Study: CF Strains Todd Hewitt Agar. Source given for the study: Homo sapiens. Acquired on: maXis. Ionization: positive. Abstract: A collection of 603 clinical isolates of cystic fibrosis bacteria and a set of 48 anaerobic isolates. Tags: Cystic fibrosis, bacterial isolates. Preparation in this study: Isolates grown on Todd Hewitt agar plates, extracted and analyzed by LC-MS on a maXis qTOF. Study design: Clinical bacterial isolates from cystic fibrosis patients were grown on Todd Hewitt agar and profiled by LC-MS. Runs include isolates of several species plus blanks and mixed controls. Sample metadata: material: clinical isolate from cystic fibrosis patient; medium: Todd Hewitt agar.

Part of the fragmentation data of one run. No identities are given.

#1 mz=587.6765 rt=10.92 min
49.986 9
87.104 9
118.107 10
153.157 9
163.195 11
169.081 13
170.181 7
171.176 8
173.127 10
177.164 9
193.198 9
237.162 9
239.218 8
240.218 10
254.941 9
257.124 10
265.253 10
279.256 8
314.117 8
380.827 10
389.338 8
478.453 8
479.406 8
543.612 8
561.558 8
584.521 9
585.574 11
587.675 100

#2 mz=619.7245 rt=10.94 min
101.116 13
162.127 15
194.200 14
248.229 14
263.311 18
269.264 15
290.344 14
313.316 100
337.374 15
338.141 14
354.267 14
405.315 13
407.449 13
409.469 13
421.477 19
431.500 15
450.529 18
453.369 14
458.494 16
507.542 17
508.541 28
534.645 15
553.638 87
554.629 24
587.759 15
616.854 24
617.716 33
619.726 87

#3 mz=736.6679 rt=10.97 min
117.098 5
193.128 10
195.141 14
196.154 5
221.126 5
237.129 13
239.142 29
239.174 5
256.142 6
257.156 6
279.141 11
297.165 9
369.309 5
391.341 7
561.462 5
622.525 8
623.518 6
624.520 9
673.606 11
674.618 11
675.629 19
676.630 9
732.694 14
733.645 60
734.152 7
734.589 6
734.673 100
736.666 69

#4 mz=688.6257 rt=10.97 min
90.997 10
153.164 10
156.103 12
158.996 17
225.102 9
263.253 17
281.804 10
285.070 9
313.289 10
358.155 9
418.345 16
419.343 9
425.242 10
465.325 9
488.077 10
497.553 9
545.482 11
553.513 17
554.503 18
556.711 9
576.476 16
577.487 16
578.480 9
685.582 22
686.595 15
686.656 11
687.087 11
688.627 100

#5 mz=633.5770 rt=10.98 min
134.046 2
149.095 2
151.110 2
176.101 4
233.165 2
241.125 5
331.271 2
409.273 4
410.276 2
411.288 3
433.389 2
467.373 3
503.406 2
511.808 2
521.426 23
522.429 9
523.443 11
524.442 3
525.455 2
574.582 3
577.495 4
578.504 2
608.575 2
630.147 2
631.548 2
631.595 2
631.706 3
633.576 100

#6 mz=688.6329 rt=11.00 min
176.171 11
216.970 18
223.187 12
224.116 11
249.220 11
272.042 11
294.242 16
299.126 13
301.133 16
313.256 19
314.306 11
355.151 37
356.151 19
357.140 17
371.191 17
418.352 26
419.392 12
429.185 15
430.192 15
464.321 16
486.921 11
499.438 11
553.507 14
576.470 27
576.563 11
685.594 22
686.583 19
688.629 100

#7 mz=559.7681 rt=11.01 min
91.018 13
120.055 10
125.154 14
158.083 12
162.119 11
184.972 13
193.204 11
210.149 12
227.050 11
243.130 12
261.261 11
269.117 13
285.099 11
307.106 12
344.297 15
345.065 16
363.405 15
432.433 14
447.470 11
470.511 10
495.195 13
501.651 10
515.544 16
515.926 13
516.138 14
520.062 11
557.691 16
559.767 100

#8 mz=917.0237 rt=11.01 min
98.960 5
217.018 5
240.131 7
247.211 5
271.009 5
302.355 5
330.347 6
337.282 5
345.290 5
378.355 9
379.355 5
387.407 8
422.389 6
470.429 5
493.515 5
495.231 5
533.768 5
584.607 5
647.742 5
666.841 5
705.748 5
842.882 6
845.274 5
857.986 6
913.051 5
914.060 10
915.006 16
917.023 100

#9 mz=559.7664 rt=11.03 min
108.011 8
118.134 7
134.080 8
135.061 9
166.205 7
168.151 10
179.179 7
180.050 7
227.058 7
237.237 10
252.993 8
286.951 7
287.120 6
301.207 7
314.318 9
315.317 8
349.176 7
352.972 10
358.323 8
376.429 7
433.915 10
449.485 7
450.483 13
503.529 7
516.551 7
539.575 7
557.679 20
559.767 100

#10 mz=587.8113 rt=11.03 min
47.026 18
93.080 16
109.150 15
117.140 12
129.011 14
171.218 18
176.144 15
190.990 14
193.203 15
217.082 16
236.200 14
239.250 12
309.304 13
309.910 13
367.349 14
372.420 14
457.182 11
479.518 18
513.600 12
544.607 14
556.101 17
565.622 11
568.866 15
584.763 16
585.798 14
585.837 15
586.096 12
587.812 100

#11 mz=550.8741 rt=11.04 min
87.079 7
113.144 5
117.858 6
123.142 5
149.126 7
207.894 7
247.242 8
250.067 5
263.312 10
301.269 6
311.308 6
313.320 100
313.372 6
314.323 15
315.310 5
320.023 8
389.479 6
413.323 5
428.453 5
448.533 5
465.558 6
481.476 6
488.051 6
513.208 6
531.531 5
547.655 6
548.636 7
550.873 48

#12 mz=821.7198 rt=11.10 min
113.155 17
217.171 19
219.147 15
260.214 15
265.176 23
283.181 24
284.190 14
287.251 15
325.193 16
332.221 22
334.243 36
343.219 15
350.236 28
352.251 33
389.293 37
394.270 18
394.889 19
423.356 15
486.467 20
501.452 15
588.751 15
622.087 17
647.512 17
707.679 19
818.837 53
819.709 15
819.836 36
821.724 100

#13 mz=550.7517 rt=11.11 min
145.112 13
150.121 11
164.958 9
168.994 10
176.105 10
184.930 12
211.177 9
255.940 9
270.199 11
275.229 11
284.874 10
287.180 9
313.251 26
314.940 9
376.353 9
421.326 11
431.495 11
431.672 9
481.351 9
488.518 10
497.848 9
499.753 13
500.900 10
503.328 12
548.540 10
548.651 9
548.744 10
550.753 100

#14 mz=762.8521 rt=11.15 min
50.901 25
87.085 28
117.142 40
118.147 35
132.161 37
177.193 27
203.212 27
206.227 69
229.244 26
230.112 25
233.282 30
235.264 26
264.289 28
265.303 25
352.374 24
440.456 24
443.456 25
455.552 28
469.207 25
561.345 24
604.863 25
648.734 25
758.856 24
759.930 60
760.362 24
760.848 53
760.949 47
762.849 100

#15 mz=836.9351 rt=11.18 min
164.178 8
295.250 27
308.085 9
312.285 9
323.296 9
371.073 9
377.061 9
409.950 10
427.442 9
496.587 8
512.608 10
580.683 13
642.711 8
649.753 15
692.858 10
724.771 9
752.900 22
753.904 16
772.918 18
774.893 31
775.888 11
776.889 15
831.946 12
832.954 75
833.946 65
834.938 100
835.035 14
836.929 74

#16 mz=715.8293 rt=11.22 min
105.897 10
121.021 10
121.039 10
144.137 11
147.144 10
376.400 10
393.415 10
419.419 11
431.434 10
435.958 12
437.042 10
497.499 39
498.493 14
499.523 10
515.594 11
530.598 11
551.745 16
559.488 11
603.654 12
604.663 16
647.722 15
649.742 49
650.750 27
660.643 11
661.629 12
669.691 11
712.900 16
715.830 100

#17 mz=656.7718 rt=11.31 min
167.099 7
176.139 7
181.002 6
259.232 11
267.207 7
288.359 7
306.375 10
327.390 9
339.132 6
352.390 7
420.192 6
432.421 12
434.454 9
437.414 8
477.524 35
516.606 7
544.599 35
544.670 8
545.602 9
546.619 12
547.624 11
575.704 7
587.642 7
598.859 7
626.741 7
649.717 7
652.741 8
656.773 100

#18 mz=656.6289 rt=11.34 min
109.126 11
133.016 12
179.106 20
206.205 11
207.108 11
218.962 12
221.188 11
225.122 26
226.998 18
234.164 12
244.896 11
249.217 11
264.179 16
269.276 14
288.296 16
316.659 12
320.178 12
348.328 14
352.327 11
376.748 16
380.409 12
477.421 23
478.427 29
544.488 63
545.480 15
546.498 23
549.490 12
656.630 100

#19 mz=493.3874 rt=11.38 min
74.891 2
90.973 3
162.048 2
178.815 3
191.040 3
192.174 2
214.012 2
223.127 4
224.139 3
269.135 40
270.143 5
271.064 2
381.260 74
382.264 11
383.270 4
425.290 2
491.327 3
491.435 3
493.386 100

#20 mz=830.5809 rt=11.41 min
90.976 9
175.107 9
200.126 11
206.121 8
262.155 8
316.153 10
335.163 13
350.159 14
352.172 9
448.129 8
486.353 13
493.378 10
526.392 8
629.509 9
659.508 10
660.500 10
662.469 9
664.693 10
717.479 11
762.496 12
768.565 8
770.536 10
771.561 10
774.552 11
826.604 19
827.604 21
828.559 57
830.583 100

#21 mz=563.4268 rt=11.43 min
90.979 10
158.960 12
162.051 9
198.856 9
216.956 9
225.113 11
226.944 11
258.175 11
282.276 16
310.309 24
323.071 10
349.242 14
381.291 11
405.299 9
449.291 14
450.298 10
451.201 9
451.296 28
452.295 12
477.262 9
493.388 18
501.380 12
515.322 12
559.863 11
560.376 10
561.330 29
561.408 36
563.428 100

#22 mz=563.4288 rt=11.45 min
90.975 6
134.998 4
137.101 4
158.961 4
173.072 4
190.000 4
282.277 6
301.308 4
310.313 6
324.889 4
334.360 4
337.163 7
339.181 4
350.233 4
361.233 4
362.103 4
399.250 4
401.967 5
449.287 7
451.303 10
451.404 3
452.310 9
515.320 6
526.386 4
560.523 4
561.324 10
561.412 10
563.428 100

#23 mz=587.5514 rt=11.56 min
95.089 11
115.075 14
151.897 12
162.047 11
162.990 11
175.040 14
176.068 11
216.940 12
245.829 10
252.879 12
254.247 14
312.316 11
323.141 11
323.928 11
337.177 10
346.787 17
355.066 11
364.196 13
387.307 11
448.982 11
458.054 11
529.463 15
530.282 11
531.954 14
547.253 11
553.484 12
584.477 11
587.556 100

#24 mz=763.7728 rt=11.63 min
130.128 7
132.146 7
176.118 13
186.182 7
187.054 7
207.159 8
227.019 7
247.184 12
258.748 7
277.147 7
280.230 7
287.292 10
307.223 7
331.235 8
336.324 8
345.282 8
346.296 8
422.107 9
463.448 8
609.389 8
649.584 8
651.611 9
687.814 7
759.784 10
760.794 9
761.278 8
761.754 59
763.772 100

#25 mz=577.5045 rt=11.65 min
74.899 13
78.976 16
86.103 14
110.119 13
111.129 15
115.063 14
123.128 14
127.088 28
133.113 14
147.131 14
161.108 13
165.181 25
189.183 19
205.177 16
207.194 52
218.181 16
225.202 13
235.196 23
253.205 46
268.294 14
271.219 18
305.202 24
405.334 15
466.415 15
517.477 19
518.482 22
575.488 16
577.504 100

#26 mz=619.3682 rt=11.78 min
135.114 12
149.064 8
175.133 16
238.106 10
241.208 10
242.296 13
303.253 13
324.326 9
353.959 11
376.173 7
415.977 11
457.179 14
475.301 8
515.369 9
559.506 10
586.437 8
613.170 6
615.564 8
616.448 6
617.420 8
617.484 9
617.555 11
617.598 6
617.865 6
619.371 100

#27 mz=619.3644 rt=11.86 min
137.136 10
151.147 13
175.133 16
183.071 17
267.215 8
307.035 14
330.166 9
337.197 9
390.224 12
393.262 8
427.349 10
431.312 10
452.722 8
467.806 15
474.270 8
474.320 11
486.399 15
539.057 16
545.371 13
546.705 18
554.879 13
557.448 8
574.397 9
586.446 8
615.570 10
616.511 8
617.074 10
619.366 100

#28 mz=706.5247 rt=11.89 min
92.900 9
165.102 9
165.125 9
195.115 8
215.139 9
260.126 10
264.128 8
290.180 9
312.782 10
390.194 11
409.218 9
418.257 10
436.281 9
459.819 9
483.279 10
485.300 9
492.341 9
509.152 9
531.378 11
548.398 12
549.389 9
587.382 8
594.401 30
595.403 13
693.043 9
703.526 12
704.487 13
706.528 100

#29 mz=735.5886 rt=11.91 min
127.035 16
226.954 21
251.161 16
297.152 20
326.881 16
363.228 16
364.259 16
391.260 100
391.334 16
392.264 42
404.287 14
408.270 16
409.275 22
469.172 14
492.382 16
493.416 18
521.398 44
522.145 22
522.458 14
575.427 22
577.456 15
624.430 15
651.540 18
677.477 44
678.479 22
678.603 18
733.532 17
735.588 24

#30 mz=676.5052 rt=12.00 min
87.046 46
109.021 34
128.088 34
134.998 36
142.085 33
148.979 36
162.055 43
198.080 37
200.142 34
200.950 47
226.950 35
251.159 39
267.160 35
282.323 33
304.081 34
322.242 46
325.308 35
352.250 55
482.527 39
505.345 34
508.362 33
522.997 35
563.349 49
616.484 36
673.501 48
674.489 94
674.502 40
676.499 100

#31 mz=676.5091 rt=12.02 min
96.921 22
133.097 23
139.850 25
142.087 26
154.161 22
190.985 22
226.949 27
238.173 25
240.194 29
282.203 23
286.204 28
294.138 23
304.109 23
337.336 30
345.982 22
371.158 26
388.263 33
390.295 23
392.289 28
471.521 23
564.397 24
595.498 29
615.520 23
616.491 28
617.445 23
633.429 37
674.501 69
676.504 100

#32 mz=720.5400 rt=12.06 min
69.909 5
113.136 6
145.084 6
188.141 6
194.014 5
203.132 6
216.927 8
232.130 5
260.134 11
294.173 5
372.258 5
392.272 6
437.271 6
453.313 6
454.293 5
496.295 6
502.396 6
548.389 7
564.428 5
573.364 6
583.442 5
607.384 9
608.421 22
609.419 11
660.524 5
677.436 5
718.534 6
720.540 100

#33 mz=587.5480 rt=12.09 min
90.975 11
107.986 12
134.020 13
192.041 16
195.059 14
199.128 12
208.903 15
251.066 13
265.179 18
266.183 12
276.931 12
284.978 13
309.209 12
311.008 11
337.978 11
341.911 11
427.249 15
457.315 11
459.322 15
461.328 11
529.424 20
530.415 21
565.375 12
584.508 21
585.324 16
585.447 49
585.529 12
587.547 100

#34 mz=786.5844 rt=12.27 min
65.022 7
117.094 7
118.081 7
175.041 6
207.080 6
226.950 11
244.134 8
279.142 7
294.138 6
306.140 7
312.162 8
349.191 8
367.208 7
376.252 6
404.237 7
512.129 6
661.490 7
672.444 9
673.448 13
674.449 8
688.626 6
694.581 6
699.493 7
763.514 6
784.391 8
784.436 9
784.569 65
786.584 100

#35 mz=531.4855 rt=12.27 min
90.977 19
90.998 9
136.012 7
150.134 6
158.961 31
158.983 9
162.049 10
184.886 11
190.044 7
226.948 27
229.001 6
242.283 7
245.135 10
254.885 11
259.044 13
297.945 6
352.919 9
371.667 9
393.029 8
443.351 9
462.404 9
466.354 6
475.456 9
477.214 11
487.430 7
517.985 9
519.683 8
531.484 100

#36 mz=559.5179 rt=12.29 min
61.981 29
87.043 20
104.060 22
139.064 22
158.984 19
176.065 21
180.181 25
190.000 30
203.061 22
216.919 48
218.912 20
220.927 24
222.974 21
226.951 19
274.980 29
299.014 20
320.906 24
325.140 20
336.803 19
392.329 22
411.276 22
446.086 20
509.161 20
515.322 26
540.555 20
557.429 28
557.493 26
559.517 100

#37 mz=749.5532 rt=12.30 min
121.101 17
162.019 16
163.035 16
177.117 19
205.838 14
211.134 14
226.952 19
271.134 16
290.204 14
322.129 18
350.251 14
381.259 14
391.276 24
393.259 19
409.290 20
421.288 14
443.465 15
452.283 14
486.124 14
525.351 14
533.389 22
547.450 17
562.409 23
579.426 14
747.284 14
747.535 20
747.664 14
749.553 100

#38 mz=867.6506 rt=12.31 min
87.045 25
101.096 28
131.073 28
157.129 25
162.057 28
215.145 28
275.016 27
287.174 24
327.939 26
332.150 25
362.161 60
362.189 28
372.780 26
374.894 29
379.183 28
380.174 37
412.179 23
422.887 25
430.277 24
430.914 23
468.010 24
486.352 39
493.957 23
596.864 27
863.722 23
864.608 35
865.548 33
867.641 100

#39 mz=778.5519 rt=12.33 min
176.066 34
181.204 29
221.078 37
234.887 21
267.082 36
285.093 30
290.142 32
312.047 28
318.131 32
322.136 28
334.125 21
335.240 21
336.143 75
353.212 25
389.244 24
392.208 25
392.287 25
393.286 37
408.189 30
410.216 25
545.342 21
715.510 27
775.543 43
775.635 22
776.534 62
776.651 39
776.801 23
778.553 100

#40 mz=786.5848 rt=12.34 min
118.094 4
145.101 3
176.064 3
216.923 3
226.946 5
243.939 4
260.971 4
279.085 4
302.720 3
315.141 4
337.138 3
353.155 6
394.190 3
467.316 3
494.142 3
506.313 4
509.384 3
548.384 5
556.008 3
618.436 4
672.441 6
673.446 3
674.462 11
675.464 4
678.641 4
735.228 4
784.569 22
786.585 100

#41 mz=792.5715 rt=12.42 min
109.069 12
130.160 13
217.084 14
226.951 20
278.140 14
279.089 19
288.199 10
298.104 11
352.805 11
354.895 14
376.177 10
378.183 12
506.312 10
607.383 11
618.420 12
643.098 12
677.425 16
729.531 11
732.555 10
756.491 10
773.298 10
787.598 13
788.590 23
789.552 98
789.695 15
790.573 100
790.683 14
792.575 48

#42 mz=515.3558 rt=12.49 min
115.895 13
140.971 8
158.960 9
162.043 9
175.030 11
176.065 15
176.094 12
226.957 9
228.222 10
256.261 10
257.274 9
263.992 11
273.179 9
287.106 8
289.097 7
312.289 7
321.155 11
339.196 13
363.131 10
378.996 7
397.178 9
426.794 8
443.288 9
469.306 14
471.373 11
512.372 10
513.407 16
515.352 100

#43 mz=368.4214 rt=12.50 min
119.079 7
128.957 9
135.016 8
174.047 5
175.061 8
176.043 7
183.175 6
184.185 9
184.883 8
193.990 6
209.825 5
213.002 7
234.148 6
252.039 4
256.929 4
275.248 8
283.254 5
324.320 27
325.324 13
342.976 6
368.420 100

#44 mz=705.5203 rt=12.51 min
158.968 21
172.112 20
176.066 17
186.128 18
191.102 22
200.952 17
214.889 20
222.121 21
226.947 38
228.948 18
249.175 19
252.885 18
294.880 18
312.024 17
325.203 17
326.893 19
329.209 20
362.919 17
421.249 18
462.359 23
474.986 20
505.333 18
593.386 24
608.379 20
644.499 22
646.500 26
703.513 100
705.522 87

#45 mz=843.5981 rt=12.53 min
117.085 9
157.115 8
175.129 8
206.138 9
226.946 8
242.926 7
288.149 8
305.192 10
311.016 8
317.922 8
336.114 7
361.234 8
444.965 8
445.275 7
504.952 8
545.730 8
602.915 8
637.352 8
691.504 12
761.600 11
762.583 8
763.606 10
783.586 16
784.576 13
786.577 8
841.579 17
841.643 9
843.599 100

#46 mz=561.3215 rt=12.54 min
134.017 11
135.004 9
158.962 9
184.887 13
193.000 12
200.951 10
226.001 13
250.208 17
256.062 9
256.960 14
262.245 13
281.293 10
286.976 13
311.304 15
361.929 9
366.969 13
373.441 11
383.317 9
451.286 9
493.365 10
495.044 9
515.329 23
516.304 9
556.848 11
559.376 38
559.462 19
559.515 58
561.323 100

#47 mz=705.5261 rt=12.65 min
90.977 28
124.085 16
137.129 17
175.033 15
179.229 14
203.120 16
226.951 21
227.103 15
273.027 15
279.192 28
280.200 15
325.196 32
362.234 14
374.858 18
382.751 14
420.273 15
430.908 14
551.341 20
593.391 15
607.390 18
645.514 20
645.583 15
646.351 14
702.529 14
703.288 14
703.510 46
703.800 14
705.518 100

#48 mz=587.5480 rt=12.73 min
90.975 12
115.077 12
130.157 11
148.039 10
162.047 10
176.068 16
184.885 14
191.023 11
191.043 12
199.128 11
216.926 18
220.074 10
235.057 11
239.137 12
251.038 12
259.015 10
268.960 12
270.995 16
314.882 16
324.172 12
340.975 11
351.014 11
352.804 10
387.073 15
437.436 13
459.326 16
530.951 12
587.547 100

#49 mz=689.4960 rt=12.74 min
117.904 9
120.987 11
158.977 10
176.064 10
200.953 14
226.949 18
286.036 10
318.996 10
359.158 10
368.768 11
391.903 12
413.220 10
420.877 10
427.210 9
429.378 10
447.236 13
465.246 10
467.339 12
469.270 12
484.954 10
554.940 11
563.472 10
577.370 25
579.380 18
686.302 11
686.964 10
687.431 10
689.498 100

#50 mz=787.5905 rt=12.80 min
181.072 38
200.949 34
216.069 37
226.956 51
253.117 36
261.076 43
290.138 33
297.105 37
298.126 46
421.251 43
423.171 55
460.145 37
494.344 33
506.327 33
514.984 37
536.949 39
538.401 33
592.550 34
618.396 34
646.405 37
655.469 35
679.458 51
725.218 37
763.029 47
783.165 40
784.562 52
784.718 40
787.585 100

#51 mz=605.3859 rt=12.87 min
174.148 10
176.061 13
215.171 11
226.943 8
239.089 10
255.159 9
266.999 11
282.270 12
310.301 10
369.219 11
379.210 8
405.663 9
415.030 8
431.210 11
503.262 16
532.915 10
537.396 100
538.404 34
538.487 16
539.401 22
539.999 8
544.482 8
592.738 13
601.350 12
602.345 10
602.463 18
603.403 41
603.503 18
